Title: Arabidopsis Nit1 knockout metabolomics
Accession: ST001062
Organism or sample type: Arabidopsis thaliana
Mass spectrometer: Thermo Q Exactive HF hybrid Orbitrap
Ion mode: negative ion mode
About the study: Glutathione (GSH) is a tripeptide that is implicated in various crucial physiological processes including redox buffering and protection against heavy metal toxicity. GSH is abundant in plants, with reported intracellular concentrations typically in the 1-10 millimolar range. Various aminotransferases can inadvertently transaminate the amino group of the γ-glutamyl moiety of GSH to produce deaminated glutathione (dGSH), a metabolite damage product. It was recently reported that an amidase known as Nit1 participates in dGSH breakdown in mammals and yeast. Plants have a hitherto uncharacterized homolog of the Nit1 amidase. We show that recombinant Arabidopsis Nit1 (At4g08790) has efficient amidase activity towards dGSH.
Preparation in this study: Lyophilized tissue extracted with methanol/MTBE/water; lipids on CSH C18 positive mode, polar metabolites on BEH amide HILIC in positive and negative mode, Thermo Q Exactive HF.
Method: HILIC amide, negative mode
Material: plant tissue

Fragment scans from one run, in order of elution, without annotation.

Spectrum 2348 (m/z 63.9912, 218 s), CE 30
strong (>30%): 63.991

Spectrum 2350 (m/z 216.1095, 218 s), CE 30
strong (>30%): 50.776 55.827 61.136 61.987 176.152 188.896

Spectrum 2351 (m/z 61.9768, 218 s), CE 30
strong (>30%): 61.987

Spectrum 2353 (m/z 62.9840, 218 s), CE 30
strong (>30%): 62.984 62.991

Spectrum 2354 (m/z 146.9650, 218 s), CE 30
strong (>30%): 61.987

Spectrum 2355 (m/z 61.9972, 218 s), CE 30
strong (>30%): 61.987

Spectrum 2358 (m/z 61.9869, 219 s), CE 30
strong (>30%): 61.987

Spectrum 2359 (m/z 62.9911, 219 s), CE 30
strong (>30%): 62.984 62.991

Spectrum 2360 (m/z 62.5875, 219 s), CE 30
strong (>30%): 61.987
weak (<5%): 62.984 62.991

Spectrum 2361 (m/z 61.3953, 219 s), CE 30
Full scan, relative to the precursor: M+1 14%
strong (>30%): 61.396 61.852
medium (5-30%): 61.420 61.578 61.590

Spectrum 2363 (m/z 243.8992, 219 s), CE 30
strong (>30%): 61.987 197.906 243.899
weak (<5%): 151.913

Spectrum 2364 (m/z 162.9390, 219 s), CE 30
strong (>30%): 61.987
medium (5-30%): 116.920

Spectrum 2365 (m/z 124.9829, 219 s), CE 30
strong (>30%): 61.987
medium (5-30%): 55.193 85.743
weak (<5%): 53.033 53.345 73.310 76.842 83.862 92.320

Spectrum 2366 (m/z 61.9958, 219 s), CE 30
strong (>30%): 61.987

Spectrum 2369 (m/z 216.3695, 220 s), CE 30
strong (>30%): 89.006 124.890 182.187 188.894

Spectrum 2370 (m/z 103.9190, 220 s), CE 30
strong (>30%): 103.919
weak (<5%): 93.035

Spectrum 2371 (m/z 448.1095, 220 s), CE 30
strong (>30%): 61.987

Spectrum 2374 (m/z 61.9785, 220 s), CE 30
strong (>30%): 61.987

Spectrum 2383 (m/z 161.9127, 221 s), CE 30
strong (>30%): 115.920
medium (5-30%): 161.913
weak (<5%): 61.987

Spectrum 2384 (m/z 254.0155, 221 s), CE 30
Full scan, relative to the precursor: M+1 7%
strong (>30%): 61.987

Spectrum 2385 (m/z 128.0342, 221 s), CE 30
strong (>30%): 128.034

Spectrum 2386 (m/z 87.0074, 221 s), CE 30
strong (>30%): 87.007
weak (<5%): 53.662 55.934

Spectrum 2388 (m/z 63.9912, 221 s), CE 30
strong (>30%): 63.991

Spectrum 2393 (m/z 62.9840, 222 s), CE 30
strong (>30%): 62.984 62.991

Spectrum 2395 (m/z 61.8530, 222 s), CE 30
strong (>30%): 61.987

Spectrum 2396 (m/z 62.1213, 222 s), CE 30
strong (>30%): 61.987

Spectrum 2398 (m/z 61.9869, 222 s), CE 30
strong (>30%): 61.987

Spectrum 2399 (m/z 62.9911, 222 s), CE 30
strong (>30%): 62.984 62.991

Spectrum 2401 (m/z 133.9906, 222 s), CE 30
strong (>30%): 80.964
medium (5-30%): 133.991

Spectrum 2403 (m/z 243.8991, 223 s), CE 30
strong (>30%): 61.987 197.906 243.899
weak (<5%): 151.913

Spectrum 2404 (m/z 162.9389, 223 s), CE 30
strong (>30%): 61.987
medium (5-30%): 116.920

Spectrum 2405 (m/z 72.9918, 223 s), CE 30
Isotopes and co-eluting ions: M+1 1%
strong (>30%): 72.992

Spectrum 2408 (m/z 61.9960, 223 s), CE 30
strong (>30%): 61.987

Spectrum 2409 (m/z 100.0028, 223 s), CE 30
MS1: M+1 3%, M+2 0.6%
strong (>30%): 72.992

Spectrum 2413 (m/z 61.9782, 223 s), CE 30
strong (>30%): 61.987

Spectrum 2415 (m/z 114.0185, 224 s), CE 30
strong (>30%): 87.008
weak (<5%): 59.355 62.207 107.388

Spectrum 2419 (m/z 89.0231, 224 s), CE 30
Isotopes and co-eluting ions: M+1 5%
strong (>30%): 89.023
weak (<5%): 54.764 55.372 59.013 63.423 71.013

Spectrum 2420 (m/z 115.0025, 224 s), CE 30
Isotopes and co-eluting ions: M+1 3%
strong (>30%): 71.012
medium (5-30%): 70.057 89.993

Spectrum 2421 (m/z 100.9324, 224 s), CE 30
strong (>30%): 100.932
medium (5-30%): 72.992 73.028 73.995
weak (<5%): 59.012

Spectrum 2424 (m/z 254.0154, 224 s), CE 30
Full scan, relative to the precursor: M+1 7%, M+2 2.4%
strong (>30%): 61.987

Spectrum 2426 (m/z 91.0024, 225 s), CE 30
strong (>30%): 57.416 66.540 87.372

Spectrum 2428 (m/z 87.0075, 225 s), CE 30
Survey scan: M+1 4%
strong (>30%): 87.008
weak (<5%): 59.013 65.801 69.042 76.145

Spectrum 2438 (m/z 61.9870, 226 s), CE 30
strong (>30%): 61.987

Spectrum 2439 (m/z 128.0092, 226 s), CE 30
strong (>30%): 82.029

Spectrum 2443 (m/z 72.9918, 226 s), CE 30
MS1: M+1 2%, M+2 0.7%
strong (>30%): 72.992
weak (<5%): 63.459

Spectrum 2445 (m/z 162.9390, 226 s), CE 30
strong (>30%): 61.987
weak (<5%): 59.013 116.919

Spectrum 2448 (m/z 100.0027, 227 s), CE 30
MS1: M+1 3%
strong (>30%): 72.992

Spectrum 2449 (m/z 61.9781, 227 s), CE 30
strong (>30%): 61.987

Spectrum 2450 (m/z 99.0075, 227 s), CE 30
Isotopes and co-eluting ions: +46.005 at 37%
strong (>30%): 71.013
medium (5-30%): 99.008
weak (<5%): 62.937

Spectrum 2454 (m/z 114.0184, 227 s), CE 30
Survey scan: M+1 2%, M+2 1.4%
strong (>30%): 87.007
medium (5-30%): 50.614 70.028
weak (<5%): 54.226 58.889 83.517 112.450

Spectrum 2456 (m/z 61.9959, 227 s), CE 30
strong (>30%): 61.987

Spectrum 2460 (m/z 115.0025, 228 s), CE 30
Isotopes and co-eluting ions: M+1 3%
strong (>30%): 71.013
medium (5-30%): 51.464 52.623 57.530 72.004 74.151 87.609

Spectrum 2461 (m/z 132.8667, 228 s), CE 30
strong (>30%): 132.867
weak (<5%): 71.013 87.996 89.971 115.002 121.122

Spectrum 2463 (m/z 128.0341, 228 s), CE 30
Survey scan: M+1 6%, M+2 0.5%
strong (>30%): 128.034
weak (<5%): 52.946 82.029

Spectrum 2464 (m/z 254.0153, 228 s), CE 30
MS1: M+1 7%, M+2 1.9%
strong (>30%): 61.987

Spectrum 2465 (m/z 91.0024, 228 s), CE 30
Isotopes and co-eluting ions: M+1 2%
strong (>30%): 52.216 52.262 52.612 75.209

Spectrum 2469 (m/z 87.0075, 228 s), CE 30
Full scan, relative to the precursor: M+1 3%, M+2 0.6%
strong (>30%): 87.007
weak (<5%): 59.012 64.639

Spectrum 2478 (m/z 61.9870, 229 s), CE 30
strong (>30%): 61.987

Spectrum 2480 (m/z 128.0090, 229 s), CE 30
strong (>30%): 82.029 100.959 128.011

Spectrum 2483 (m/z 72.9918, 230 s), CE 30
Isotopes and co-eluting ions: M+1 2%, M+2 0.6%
strong (>30%): 72.992
weak (<5%): 53.660

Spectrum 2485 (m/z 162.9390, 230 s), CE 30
strong (>30%): 61.987
medium (5-30%): 59.013
weak (<5%): 71.013

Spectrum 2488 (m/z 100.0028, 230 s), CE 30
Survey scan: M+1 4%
strong (>30%): 72.992

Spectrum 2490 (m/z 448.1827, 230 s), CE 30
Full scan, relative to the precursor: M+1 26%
strong (>30%): 61.987
